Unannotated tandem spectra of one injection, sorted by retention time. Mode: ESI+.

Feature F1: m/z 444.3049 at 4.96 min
130.051  100
84.044  66
148.061  51
102.056  32
95.086  9
137.132  7
149.065  7
121.102  7
131.054  6
109.099  4
97.100  4
85.047  4
69.073  4
85.030  4
135.116  4
103.058  3
173.130  3
79.054  3
150.092  3
279.242  3
137.095  3
67.053  3

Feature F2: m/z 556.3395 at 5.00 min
504.314  100
379.298  33
126.021  20
505.319  18
377.282  11
227.181  10
145.105  9
253.202  9
87.043  8
133.085  8
173.132  8
175.088  8
522.326  8
457.327  8
89.061  8
380.308  7
177.111  7
255.208  7
255.175  7
250.112  7
502.298  7
506.323  7

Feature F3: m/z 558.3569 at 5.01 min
504.316  100
379.300  61
89.060  48
505.315  46
133.088  35
227.181  27
126.022  26
145.100  23
241.195  21
253.196  21
102.067  21
159.117  20
255.209  19
213.164  19
250.113  17
166.091  14
73.029  13
210.117  13
80.054  12
506.303  12
502.296  12
142.937  12

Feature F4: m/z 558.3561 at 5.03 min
504.317  100
379.298  32
505.317  27
380.304  24
159.116  14
253.197  14
145.100  14
126.022  13
250.112  13
241.192  11
121.101  9
133.086  9
171.117  9
102.067  8
213.167  8
506.320  7
177.116  7
251.180  7
397.311  6
135.115  6
73.029  6
147.119  6

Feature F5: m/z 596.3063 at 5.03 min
578.280  100
594.342  83
124.079  81
177.115  70
166.090  68
579.284  67
133.088  55
207.054  46
144.074  41
89.061  40
309.060  36
199.097  36
476.223  35
155.064  31
253.130  31
337.254  30
262.124  28
417.659  27
594.301  27
233.062  27
265.141  27

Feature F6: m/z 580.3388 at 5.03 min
148.004  100
526.292  69
544.309  53
527.298  46
133.087  29
89.061  23
177.113  21
562.322  18
528.292  14
545.301  14
563.316  13
73.029  10
144.078  10
137.064  9
395.043  8
146.093  8
188.104  8
418.204  8
524.278  7
401.293  7
221.135  7
543.294  6

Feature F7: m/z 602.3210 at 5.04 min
600.294  100
476.216  98
479.122  84
599.295  68
133.086  57
89.060  50
299.144  45
480.121  44
596.292  41
477.222  36
177.115  35
520.255  35
284.140  34
478.230  33
491.075  32
73.030  31
548.285  30
166.091  30
102.067  29
551.301  29
148.071  27
265.165  27

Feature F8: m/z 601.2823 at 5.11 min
299.140  100
300.137  17
479.116  14
285.119  11
387.319  8
315.047  7
303.137  7
243.115  7
476.211  7
89.060  6
598.296  6
406.079  5
99.988  5
304.136  4
581.289  4
166.088  4
271.106  4
480.121  4
501.092  4

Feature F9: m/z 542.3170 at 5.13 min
335.237  100
353.247  36
336.240  33
506.292  29
317.228  23
227.142  20
488.279  20
253.159  15
524.302  12
136.041  11
489.282  11
354.250  11
162.112  10
199.149  10
192.068  10
225.166  9
209.133  9
236.091  9
154.050  8
371.258  8
235.150  8
507.289  8

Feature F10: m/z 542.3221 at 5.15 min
335.237  100
353.248  45
317.227  34
336.241  25
488.278  23
227.143  22
506.290  20
236.091  15
253.159  15
524.301  12
354.250  11
209.133  10
235.149  10
136.039  10
199.148  9
318.229  9
225.164  9
489.281  9
380.186  8
507.294  7
293.225  7
218.081  7

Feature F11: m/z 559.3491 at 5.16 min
335.236  100
353.247  49
524.302  45
227.144  34
336.246  29
546.286  29
243.139  24
446.229  23
506.293  22
507.295  20
512.737  17
543.761  17
480.229  16
136.039  16
463.243  16
223.145  16
253.188  16
485.214  16
557.275  16
89.058  15
235.148  15
354.251  15

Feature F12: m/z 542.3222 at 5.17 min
335.236  100
353.248  64
307.242  30
317.227  29
227.142  28
336.240  27
243.139  23
488.279  18
506.292  15
253.158  14
236.090  14
354.250  14
199.149  13
371.260  13
235.148  12
218.083  11
145.101  10
136.039  10
209.133  10
489.280  10
197.134  9
524.301  9

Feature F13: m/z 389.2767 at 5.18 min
353.249  100
371.257  69
119.086  61
145.101  61
147.118  59
159.118  48
169.100  39
173.133  38
105.069  38
123.081  38
131.085  37
255.175  37
211.150  36
133.101  32
252.186  29
185.135  29
107.086  29
197.134  27
109.100  24
237.166  23
143.085  23
157.101  22

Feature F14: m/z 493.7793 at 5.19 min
465.249  100
447.241  38
463.239  38
355.265  33
466.255  32
445.226  27
483.255  19
446.231  14
464.239  12
448.240  12
467.250  10
432.276  8
449.245  7
431.271  6
491.247  6
451.239  6
491.294  5
484.265  5
336.240  5
453.265  5
288.923  5
280.231  5

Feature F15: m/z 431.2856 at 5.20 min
355.264  100
429.232  80
411.221  63
356.266  48
393.211  38
412.225  22
394.215  15
159.116  14
199.148  14
145.101  14
227.179  13
213.164  13
357.274  11
147.116  10
161.132  9
254.204  9
245.154  8
105.072  8
273.186  8
239.182  7
185.131  7
133.101  7

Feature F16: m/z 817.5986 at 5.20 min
355.264  100
373.274  92
374.278  26
356.267  25
357.270  4
391.285  4
337.253  4
375.281  3

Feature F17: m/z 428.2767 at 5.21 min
355.264  100
356.267  25
373.274  9
245.154  4
357.271  4
337.254  3
213.165  3
374.279  2
411.221  2
319.243  2

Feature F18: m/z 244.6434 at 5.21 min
224.124  100
206.114  53
215.120  47
107.085  44
233.129  41
81.070  38
105.070  35
197.107  29
97.968  29
170.077  27
196.092  26
119.085  23
93.070  22
145.101  21
183.085  20
169.070  19
185.131  17
79.054  17
159.117  15
91.054  15
144.093  15
143.085  14

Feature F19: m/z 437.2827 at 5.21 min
355.264  100
409.184  41
356.268  32
434.285  24
427.192  24
410.178  11
276.196  10
339.227  10
107.085  9
204.179  9
435.294  8
426.198  8
423.112  7
373.139  6
277.203  6
401.278  6
319.245  6
408.172  6
389.168  5
429.234  5
340.231  5

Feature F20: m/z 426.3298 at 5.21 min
355.264  100
411.222  38
356.268  24
393.212  18
213.164  13
159.117  10
245.154  10
412.224  9
147.116  8
199.149  8
145.101  7
227.179  7
254.205  7
107.086  6
133.101  5
119.086  5
247.169  5
241.195  5
394.214  5
273.186  5
161.133  5
185.132  5

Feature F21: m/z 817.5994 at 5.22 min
355.264  100
373.274  93
356.267  28
374.278  25
337.253  4
391.284  4
357.270  4
375.281  3

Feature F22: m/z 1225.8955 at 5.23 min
817.583  100
818.586  54
373.275  35
819.589  13
799.573  11
355.264  9
374.278  8
800.575  6
391.285  5
356.266  2
781.560  2
820.594  2

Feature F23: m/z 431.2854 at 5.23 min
355.264  100
429.232  82
411.222  70
356.267  44
393.210  39
412.224  29
199.149  21
147.117  13
159.117  13
145.101  13
357.270  11
213.164  10
254.202  10
394.216  9
161.132  9
185.133  9
227.181  8
121.101  8
239.181  8
245.154  7
413.230  7
133.101  7

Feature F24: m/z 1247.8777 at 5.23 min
839.565  100
840.569  48
431.278  20
841.569  14
818.588  8
432.281  6
817.584  5
632.414  4
426.321  4
819.590  4
855.531  3
427.325  3
373.275  3
835.616  3
856.529  2
632.917  2
842.570  2

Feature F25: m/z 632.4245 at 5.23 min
355.264  100
373.275  40
356.267  26
374.278  13
465.253  11
431.278  7
428.270  6
437.273  6
447.241  5
632.416  5
419.262  5
337.255  5
410.260  4
466.258  4
357.269  4
375.281  4
623.406  3
401.250  3
623.910  3
483.265  2
428.768  2
419.766  2

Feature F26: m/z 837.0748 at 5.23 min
431.277  100
426.322  24
432.282  20
373.275  16
817.581  13
632.413  11
632.914  7
818.588  6
449.288  6
427.326  6
355.264  6
633.416  4
374.277  4
433.283  3
391.284  3
819.591  2

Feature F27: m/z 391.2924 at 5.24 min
355.263  100
213.164  70
133.101  41
161.131  36
145.102  35
147.117  35
105.069  34
159.117  34
119.085  32
107.085  28
171.117  27
157.101  21
356.267  21
199.148  20
241.195  20
215.181  18
93.070  16
185.133  16
211.147  15
245.155  15
121.100  15
273.188  14

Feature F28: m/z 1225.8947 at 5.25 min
817.582  100
818.586  49
373.274  41
374.278  14
819.591  12
799.572  10
355.264  9
800.577  7
391.285  6
356.268  3
781.558  3
375.281  3
820.593  3

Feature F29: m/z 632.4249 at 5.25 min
355.264  100
373.274  51
356.268  26
465.253  13
431.279  12
374.277  10
428.268  7
437.276  6
357.269  6
466.259  6
447.240  5
337.253  5
410.257  5
428.769  5
419.263  4
483.263  4
623.907  3
419.767  3
437.774  3
623.415  3
432.275  3
375.281  3

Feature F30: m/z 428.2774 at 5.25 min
355.263  100
356.267  28
373.273  10
337.253  5
357.271  4
374.276  3
245.155  3
213.165  3
159.115  2

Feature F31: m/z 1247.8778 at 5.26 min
839.564  100
840.568  59
431.276  31
841.570  14
818.585  10
426.320  7
432.285  6
427.325  6
817.584  6
819.589  4
373.274  3
835.616  3
834.619  2
842.575  2

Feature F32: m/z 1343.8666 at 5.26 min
839.566  100
840.569  56
841.572  13
842.581  4
431.277  3
1247.862  3

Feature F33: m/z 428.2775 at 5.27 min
355.264  100
356.267  30
373.275  7
374.279  5
337.250  5
247.168  3
245.150  3
161.131  3
213.163  3
147.115  2
107.086  2
241.195  2
159.122  2
254.202  2

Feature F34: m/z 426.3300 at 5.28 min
355.262  100
356.264  20
411.220  19
145.101  16
247.170  14
254.204  14
157.103  12
91.052  11
337.254  10
119.087  10
147.120  10
246.156  10
133.101  9
259.166  9
261.181  9
107.085  8
131.086  8
200.151  8
181.121  8
255.210  7
412.229  7
195.141  7

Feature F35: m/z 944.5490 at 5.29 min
441.374  100
423.363  95
442.375  33
424.366  19
599.396  19
494.282  13
147.066  13
163.060  11
203.180  10
305.086  9
141.017  9
797.462  8
129.055  7
635.409  7
159.028  7
600.400  7
443.374  7
219.174  6
383.327  6
323.096  6
617.403  6
233.192  5

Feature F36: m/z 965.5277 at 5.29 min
432.313  100
607.832  77
472.305  75
583.252  74
496.286  71
494.293  68

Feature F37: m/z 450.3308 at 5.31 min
339.269  100
414.300  97
201.164  81
215.180  56
321.258  54
158.081  46
161.132  45
175.149  43
147.117  42
340.271  38
133.101  34
149.132  34
177.128  33
159.117  31
107.086  31
135.117  30
121.102  28
415.303  27
213.164  26
189.163  25
145.101  25
254.203  24

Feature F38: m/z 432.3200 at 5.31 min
339.269  100
201.164  85
321.260  81
215.180  74
414.304  66
187.149  47
147.117  44
213.164  42
177.128  41
161.134  40
145.101  37
175.150  36
159.116  35
149.132  35
158.081  33
105.070  33
133.101  32
121.102  32
107.085  32
254.203  31
185.131  31
119.086  30

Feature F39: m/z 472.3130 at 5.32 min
454.291  100
470.258  61
414.302  35
452.247  31
455.296  28
397.270  24
98.021  20
339.269  19
175.150  18
426.269  18
215.180  18
415.289  15
453.244  12
161.130  10
396.284  9
238.146  9
149.133  9
398.271  9
158.081  9
462.296  8
131.085  8
147.118  8

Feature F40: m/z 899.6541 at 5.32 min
414.301  100
432.310  51
415.304  25
433.314  16
450.321  12
416.309  5
434.317  4
451.324  3
339.265  3
494.287  2

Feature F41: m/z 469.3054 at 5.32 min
414.300  100
415.303  21
454.292  16
339.267  15
201.162  10
175.146  7
252.161  7
399.326  6
321.254  6
215.181  6
413.306  5
452.247  5
455.294  5
238.142  5
397.281  5
432.303  4
109.103  4
161.132  4
413.342  4
396.284  4
158.084  3
177.127  3

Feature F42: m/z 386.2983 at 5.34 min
95.085  100
109.101  68
183.173  27
144.101  27
81.070  27
165.163  23
123.117  20
67.055  18
96.088  14
83.086  11
85.027  8
110.105  8
97.102  8
82.072  6
229.108  6
166.168  5
145.104  4
173.100  3
84.088  3
230.114  3
231.123  3
144.999  3

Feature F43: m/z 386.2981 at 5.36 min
95.086  100
109.101  58
81.070  24
165.165  17
123.116  16
83.085  13
97.101  10
229.108  10
67.053  10
85.029  9
110.104  7
183.174  7
96.089  7
144.101  5
108.045  4
85.064  4
230.115  4
231.127  3
84.081  3
99.080  3
183.110  3
250.178  3

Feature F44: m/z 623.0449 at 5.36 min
540.006  100
558.019  37
477.992  32
475.994  24
541.010  21
455.991  20
415.973  17
393.970  15
413.975  14
331.952  10
457.981  7

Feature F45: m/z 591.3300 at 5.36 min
180.102  100
301.155  48
303.169  42
343.165  28
344.172  19
181.104  15
468.249  11
302.157  10
466.231  7
304.176  7
124.077  6
345.178  4
469.247  4
122.061  3
164.069  2
467.230  2

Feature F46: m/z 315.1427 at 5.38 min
180.102  100
240.057  41
204.035  32
222.044  29
124.077  21
84.959  17
258.065  15
122.061  13
186.922  11
138.092  9
81.070  9
181.106  9
169.064  8
95.086  8
158.928  8
166.086  8
246.154  7
161.134  7
162.025  6
223.049  6
83.050  6
131.002  6

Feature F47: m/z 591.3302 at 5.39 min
180.102  100
343.165  30
303.169  25
301.154  22
181.105  20
302.160  16
468.253  7
466.234  7
469.252  6
122.058  5
299.138  5
344.171  5
136.918  4
89.060  4
255.053  4
470.237  4

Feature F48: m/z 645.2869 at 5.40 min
413.178  100
325.130  33
255.089  31
414.184  25
299.143  14
246.980  12
558.220  12
643.325  11
285.135  11
557.226  11
168.072  11
625.205  10
326.128  10
429.157  10
622.043  9
579.227  9
181.083  8
347.098  8
466.821  8
551.192  8
149.136  7
297.129  7

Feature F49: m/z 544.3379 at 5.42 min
490.295  100
337.253  84
236.093  41
319.243  39
491.299  37
227.143  37
338.257  24
213.164  20
199.149  20
209.133  16
218.082  16
227.180  13
295.243  12
159.117  12
185.133  12
154.050  11
293.227  10
320.246  10
225.165  9
508.306  8
136.040  8
211.148  8

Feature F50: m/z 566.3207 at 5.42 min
548.298  100
490.295  35
549.301  32
564.278  23
337.251  21
491.296  16
530.287  16
236.095  12
227.145  8
199.149  7
209.135  7
319.244  7
550.309  6
414.264  6
531.298  6
546.265  6
161.134  6
413.270  5
512.278  5
520.270  5
295.243  5

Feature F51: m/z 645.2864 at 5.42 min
413.175  100
588.291  38
255.090  34
414.181  34
582.270  33
583.280  32
601.249  24
167.068  19
233.097  17
557.220  15
123.079  14
589.300  14
604.254  14
601.743  13
490.296  12
622.274  11
623.256  11
586.272  11
289.069  10
642.252  10
584.269  10
268.960  10

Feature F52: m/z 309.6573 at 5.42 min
292.141  100
274.133  97
105.070  90
283.137  77
107.085  54
145.104  46
210.009  45
119.087  43
265.125  43
93.068  40
81.070  39
159.117  37
199.151  34
157.101  31
133.103  30
259.119  29
179.996  27
308.121  27
228.018  27
149.134  25
294.103  23
245.104  23

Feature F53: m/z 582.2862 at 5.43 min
460.300  100
199.023  55
144.934  42
142.938  41
520.272  36
490.315  34
461.302  31
557.273  28
504.230  28
567.303  27
539.762  27

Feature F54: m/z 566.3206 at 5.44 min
548.298  100
490.295  52
549.303  36
337.254  33
564.265  26
491.297  20
530.287  18
319.241  11
546.257  11
531.289  9
227.142  9
213.164  9
209.132  9
338.257  8
218.081  8
492.302  7
236.094  7
199.149  7
227.179  6
320.245  6
192.065  6
355.267  5

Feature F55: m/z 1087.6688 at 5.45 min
544.328  100
526.316  49
508.306  40
490.296  32
545.331  29
527.321  15
509.309  13
491.300  12
546.335  6
337.254  4
528.324  3
510.312  3

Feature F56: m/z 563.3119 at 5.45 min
490.295  100
491.299  36
337.253  28
508.306  24
509.310  11
526.314  10
338.257  8
319.241  8
554.295  8
492.303  7
548.299  7
546.255  6
554.799  6
544.325  4
545.287  4
236.092  3
527.277  3
547.259  3
227.143  3
136.038  3
518.275  3
536.786  3

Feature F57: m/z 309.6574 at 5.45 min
292.141  100
274.133  68
107.086  57
283.135  54
133.102  38
301.147  37
105.068  35
119.085  31
145.101  30
109.103  29
246.027  28
159.118  28
93.072  25
171.117  25
81.069  25
265.127  24
192.001  22
131.087  22
228.015  21
239.102  21
226.043  19
91.054  19

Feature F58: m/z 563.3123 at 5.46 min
490.296  100
337.254  35
491.298  22
508.303  17
548.299  17
338.257  9
544.330  8
526.316  7
509.307  6
319.240  6
561.287  6
492.303  5
549.304  5
136.040  4
355.257  4
227.147  4
536.284  4
547.259  4
561.333  4
459.762  3
554.297  3
192.063  3

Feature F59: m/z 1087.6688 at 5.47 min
544.327  100
526.315  49
490.298  41
508.306  37
545.330  27
527.319  17
509.310  10
491.299  10
546.334  6
528.319  4
492.302  4
588.282  3
337.251  3

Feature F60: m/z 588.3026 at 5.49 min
552.269  100
337.256  40
345.133  36
505.753  36
553.268  31
558.021  31
586.259  27
585.265  25
147.109  23
545.284  22
535.264  21
514.683  21
269.040  20
338.263  20
441.219  20

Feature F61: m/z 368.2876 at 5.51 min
85.028  100
95.084  12
189.163  10
144.103  6
105.067  5
134.106  4

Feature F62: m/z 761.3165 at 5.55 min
475.170  100
476.175  39
299.138  14
457.162  8
241.129  5
583.254  4
175.148  3
80.948  3
341.159  3
477.184  3

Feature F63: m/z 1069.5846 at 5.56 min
423.363  100
424.364  52
567.410  29
405.350  25
145.049  18
147.065  15
406.359  10
441.367  10
568.403  10
425.374  10
581.386  10
582.391  9
599.393  9
217.194  9
273.042  8
287.086  8
442.370  7
127.039  7
585.410  7
725.424  7
731.476  7
923.495  7

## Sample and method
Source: Homo sapiens
Instrument: maXis
Preparation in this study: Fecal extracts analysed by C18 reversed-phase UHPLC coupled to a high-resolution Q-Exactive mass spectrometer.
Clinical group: ulcerative colitis
Material: feces
Data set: IBD Severity Part 2 Human Samples
Accession: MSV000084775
